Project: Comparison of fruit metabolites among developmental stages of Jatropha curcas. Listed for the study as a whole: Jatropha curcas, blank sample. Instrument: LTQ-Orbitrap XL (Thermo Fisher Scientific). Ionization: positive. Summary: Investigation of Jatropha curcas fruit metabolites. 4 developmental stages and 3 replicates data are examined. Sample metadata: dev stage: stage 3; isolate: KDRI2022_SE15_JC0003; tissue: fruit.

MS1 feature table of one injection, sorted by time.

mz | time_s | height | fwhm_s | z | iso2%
176.092 | 731 | 5.2e5 | 11 | 1 | -
132.102 | 733 | 7.9e6 | 6 | 1 | -
145.050 | 733 | 1.4e6 | 7 | - | -
315.071 | 733 | 5.7e5 | 11 | 1 | -
132.102 | 734 | 5.8e6 | 11 | 1 | -
102.091 | 740 | 2.8e6 | 13 | - | -
202.144 | 740 | 1.3e6 | 13 | 1 | -
121.122 | 742 | 1.6e6 | 7 | - | -
268.104 | 743 | 1.3e7 | 7 | 1 | 1
121.122 | 751 | 1.6e6 | 27 | - | -
102.091 | 753 | 3.1e6 | 17 | - | -
145.050 | 753 | 1.2e6 | 15 | - | -
403.045 | 755 | 7.2e5 | 29 | 1 | -
355.063 | 755 | 4.9e5 | 31 | 1 | -
102.091 | 757 | 2.9e6 | 8 | - | -
527.061 | 757 | 1.0e6 | 21 | 1 | 4
171.029 | 757 | 8.7e5 | 10 | 1 | -
350.108 | 760 | 7.6e6 | 23 | 1 | 2
682.182 | 760 | 3.5e6 | 21 | 1 | 6
102.091 | 762 | 2.9e6 | 12 | - | -
284.099 | 762 | 1.9e6 | 10 | 1 | -
333.081 | 764 | 6.5e6 | 21 | 1 | 2
325.113 | 764 | 2.4e6 | 16 | 1 | 2
665.156 | 764 | 1.8e6 | 17 | 1 | 5
495.134 | 764 | 1.4e6 | 16 | 1 | 3
171.029 | 764 | 1.0e6 | 12 | 1 | -
649.218 | 764 | 6.2e5 | 12 | 1 | 5
487.165 | 764 | 6.0e5 | 14 | 1 | -
102.091 | 766 | 3.0e6 | 14 | - | -
687.138 | 766 | 6.8e5 | 21 | - | -
286.092 | 770 | 1.2e6 | 10 | 1 | -
102.091 | 776 | 3.0e6 | 8 | - | -
121.122 | 776 | 1.4e6 | 30 | - | -
158.003 | 778 | 1.5e6 | 12 | - | -
102.091 | 782 | 3.4e6 | 26 | - | -
103.112 | 782 | 5.2e5 | 8 | - | -
315.071 | 794 | 2.8e6 | 14 | 1 | 2
333.082 | 794 | 1.1e6 | 14 | 1 | 2
121.122 | 796 | 1.0e6 | 14 | - | -
286.092 | 802 | 9.6e5 | 8 | 1 | -
124.039 | 802 | 5.7e5 | 6 | - | -
102.091 | 804 | 3.0e6 | 16 | - | -
158.003 | 804 | 1.7e6 | 25 | - | -
102.091 | 819 | 3.1e6 | 15 | - | -
810.916 | 821 | 2.3e6 | 392 | - | -
177.034 | 821 | 5.3e5 | 21 | - | -
177.034 | 823 | 4.9e5 | 13 | - | -
286.092 | 825 | 1.5e6 | 7 | 1 | -
315.071 | 828 | 2.4e6 | 13 | 1 | 2
333.082 | 828 | 9.5e5 | 11 | 1 | -
102.091 | 830 | 2.5e6 | 8 | - | -
102.091 | 834 | 2.8e6 | 13 | - | -
145.050 | 834 | 8.4e5 | 21 | - | -
158.003 | 836 | 2.0e6 | 32 | - | -
158.003 | 847 | 1.8e6 | 27 | - | -
345.082 | 851 | 5.2e6 | 9 | 1 | 2
245.066 | 851 | 2.7e6 | 9 | 1 | 1
227.055 | 851 | 1.2e6 | 9 | 1 | -
209.044 | 851 | 1.1e6 | 9 | 1 | -
262.092 | 851 | 8.8e5 | 9 | 1 | -
139.039 | 851 | 5.6e5 | 9 | 1 | -
166.086 | 853 | 7.8e5 | 9 | 1 | -
121.086 | 855 | 1.8e6 | 10 | 1 | -
145.050 | 857 | 7.8e5 | 13 | - | -
102.091 | 860 | 3.0e6 | 8 | - | -
406.035 | 860 | 1.0e6 | 10 | 1 | -
282.019 | 860 | 8.2e5 | 13 | 1 | -
254.139 | 860 | 6.3e5 | 10 | 1 | -
425.066 | 860 | 5.7e5 | 10 | 1 | -
102.091 | 866 | 3.2e6 | 21 | - | -
430.065 | 868 | 9.5e5 | 10 | 1 | 5
413.038 | 868 | 7.1e5 | 10 | 1 | -
166.086 | 872 | 9.2e5 | 6 | - | -
120.081 | 878 | 8.8e5 | 5 | 1 | -
145.050 | 878 | 7.0e5 | 9 | - | -
166.086 | 879 | 1.3e7 | 9 | 1 | -
167.090 | 879 | 1.2e6 | 9 | 1 | -
158.003 | 881 | 1.9e6 | 7 | - | -
158.003 | 885 | 2.2e6 | 19 | - | -
121.122 | 885 | 8.3e5 | 10 | - | -
102.091 | 893 | 3.1e6 | 17 | - | -
177.034 | 895 | 5.8e5 | 51 | - | -
158.003 | 896 | 2.2e6 | 21 | - | -
102.091 | 898 | 3.4e6 | 18 | - | -
219.134 | 898 | 5.2e5 | 7 | 1 | -
220.118 | 906 | 6.1e6 | 9 | 1 | 1
810.415 | 909 | 2.6e6 | 392 | 1 | -
158.003 | 909 | 2.2e6 | 20 | - | -
102.091 | 915 | 3.3e6 | 24 | - | -
102.091 | 917 | 2.9e6 | 6 | - | -
158.003 | 934 | 2.3e6 | 13 | - | -
145.050 | 934 | 7.5e5 | 15 | - | -
121.122 | 935 | 7.5e5 | 26 | - | -
102.091 | 941 | 3.2e6 | 15 | - | -
158.003 | 943 | 2.4e6 | 28 | 1 | -
177.034 | 943 | 5.8e5 | 9 | - | -
102.091 | 947 | 2.6e6 | 11 | - | -
540.612 | 947 | 5.2e5 | 339 | - | -
289.071 | 952 | 6.3e5 | 9 | 1 | -
177.034 | 952 | 5.4e5 | 15 | - | -
121.122 | 963 | 6.5e5 | 19 | - | -
102.091 | 967 | 2.7e6 | 11 | - | -
158.003 | 969 | 2.3e6 | 9 | - | -
145.050 | 971 | 6.9e5 | 40 | - | -
177.034 | 971 | 5.4e5 | 30 | - | -
284.207 | 973 | 7.9e5 | 9 | 1 | -
239.149 | 973 | 7.5e5 | 9 | 1 | -
256.175 | 973 | 5.1e5 | 9 | 1 | -
158.003 | 975 | 2.2e6 | 17 | - | -
102.091 | 984 | 2.5e6 | 8 | - | -
502.119 | 988 | 1.8e6 | 12 | 1 | 3
177.034 | 994 | 4.8e5 | 11 | - | -
208.060 | 999 | 5.3e5 | 10 | 1 | -
102.091 | 1001 | 3.0e6 | 10 | - | -
121.122 | 1003 | 5.6e5 | 57 | - | -
355.102 | 1005 | 1.5e6 | 8 | 1 | -
177.034 | 1011 | 5.3e5 | 55 | - | -
145.050 | 1016 | 6.5e5 | 19 | - | -
102.091 | 1018 | 3.0e6 | 23 | - | -
158.003 | 1018 | 2.5e6 | 32 | - | -
135.102 | 1024 | 4.9e5 | 6 | - | -
599.161 | 1028 | 3.2e6 | 13 | 1 | 5
453.139 | 1028 | 2.8e6 | 10 | 1 | 2
200.092 | 1028 | 1.6e6 | 10 | 1 | -
581.150 | 1028 | 1.3e6 | 13 | 1 | 5
102.091 | 1030 | 2.5e6 | 15 | - | -
135.102 | 1032 | 1.6e6 | 10 | 1 | -
205.097 | 1034 | 2.3e6 | 10 | 1 | -
158.003 | 1034 | 2.2e6 | 17 | - | -
158.003 | 1037 | 2.0e6 | 10 | - | -
102.091 | 1041 | 3.0e6 | 19 | - | -
315.071 | 1041 | 2.5e6 | 10 | 1 | -
502.119 | 1041 | 1.7e6 | 10 | 1 | 3
485.093 | 1041 | 5.4e5 | 10 | 1 | -
333.082 | 1041 | 4.9e5 | 10 | 1 | -
158.003 | 1047 | 2.1e6 | 8 | - | -
579.150 | 1049 | 1.0e6 | 9 | 1 | -
331.102 | 1049 | 5.5e5 | 8 | 1 | -
102.091 | 1051 | 2.7e6 | 7 | - | -
158.003 | 1051 | 2.3e6 | 26 | - | -
1258.158 | 1055 | 2.0e6 | 13 | 1 | 22
725.208 | 1056 | 1.2e6 | 9 | 1 | 10
102.091 | 1058 | 2.8e6 | 13 | - | -
342.176 | 1060 | 7.8e5 | 10 | 1 | -
145.050 | 1068 | 5.8e5 | 96 | - | -
102.091 | 1070 | 2.5e6 | 8 | - | -
215.608 | 1072 | 6.6e5 | 7 | 2 | -
102.091 | 1075 | 3.1e6 | 34 | - | -
158.003 | 1088 | 2.4e6 | 37 | - | -
583.166 | 1096 | 3.4e6 | 15 | 1 | 6
725.208 | 1096 | 6.5e5 | 11 | 1 | 9
565.155 | 1098 | 7.4e5 | 15 | 1 | 4
102.091 | 1100 | 2.4e6 | 8 | - | -
871.266 | 1100 | 1.2e6 | 9 | 1 | 11
957.085 | 1100 | 6.5e5 | 9 | 1 | 13
257.138 | 1102 | 5.8e5 | 10 | 1 | -
438.103 | 1104 | 3.8e6 | 8 | 1 | 2
102.091 | 1104 | 2.9e6 | 13 | - | -
147.044 | 1105 | 1.2e6 | 8 | 1 | -
983.064 | 1105 | 7.5e5 | 11 | 1 | 12
467.119 | 1107 | 7.5e5 | 12 | 1 | 3
339.108 | 1111 | 1.9e7 | 8 | 1 | 1
147.044 | 1111 | 5.9e6 | 8 | 1 | -
701.166 | 1111 | 6.0e5 | 10 | 1 | 6
147.044 | 1112 | 5.5e6 | 8 | 1 | -
409.071 | 1112 | 9.6e5 | 12 | 1 | -
102.091 | 1114 | 2.6e6 | 12 | - | -
481.061 | 1114 | 9.6e5 | 14 | 1 | 3
102.091 | 1127 | 2.9e6 | 24 | - | -
540.947 | 1127 | 5.1e5 | 51 | - | -
997.079 | 1137 | 9.3e5 | 20 | 1 | 14
158.003 | 1138 | 2.2e6 | 7 | - | -
581.150 | 1140 | 4.9e6 | 11 | 1 | 6
291.086 | 1144 | 6.6e6 | 11 | 1 | 1
941.090 | 1144 | 1.1e6 | 9 | 1 | 14
369.118 | 1151 | 1.8e6 | 9 | 1 | -
177.055 | 1151 | 6.2e5 | 9 | 1 | -
437.144 | 1153 | 1.3e7 | 9 | 1 | 2
285.097 | 1153 | 6.4e5 | 9 | 1 | -
873.282 | 1153 | 4.9e5 | 7 | 1 | -
102.091 | 1155 | 3.1e6 | 20 | - | -
158.003 | 1156 | 1.9e6 | 21 | - | -
467.082 | 1158 | 3.4e6 | 9 | 1 | 2
102.091 | 1158 | 2.7e6 | 9 | - | -
654.130 | 1158 | 1.0e6 | 7 | 1 | 6
783.068 | 1167 | 2.1e7 | 15 | 1 | 11
102.091 | 1167 | 2.8e6 | 12 | - | -
289.142 | 1167 | 1.3e6 | 8 | 2 | -
970.116 | 1171 | 3.5e6 | 18 | 1 | 15
102.091 | 1171 | 3.1e6 | 18 | - | -
1128.138 | 1176 | 1.2e6 | 10 | 1 | 16
799.063 | 1178 | 4.2e6 | 12 | 1 | 10
941.089 | 1178 | 3.0e6 | 10 | 1 | 14
986.111 | 1178 | 7.6e5 | 14 | 1 | 13
1171.169 | 1178 | 6.1e5 | 10 | 1 | 23
158.003 | 1183 | 1.7e6 | 20 | - | -
959.100 | 1187 | 1.9e6 | 15 | 1 | 14
1146.148 | 1187 | 9.7e5 | 14 | 1 | 22
306.134 | 1190 | 8.9e5 | 7 | 2 | -
565.155 | 1195 | 9.3e6 | 8 | 1 | 5
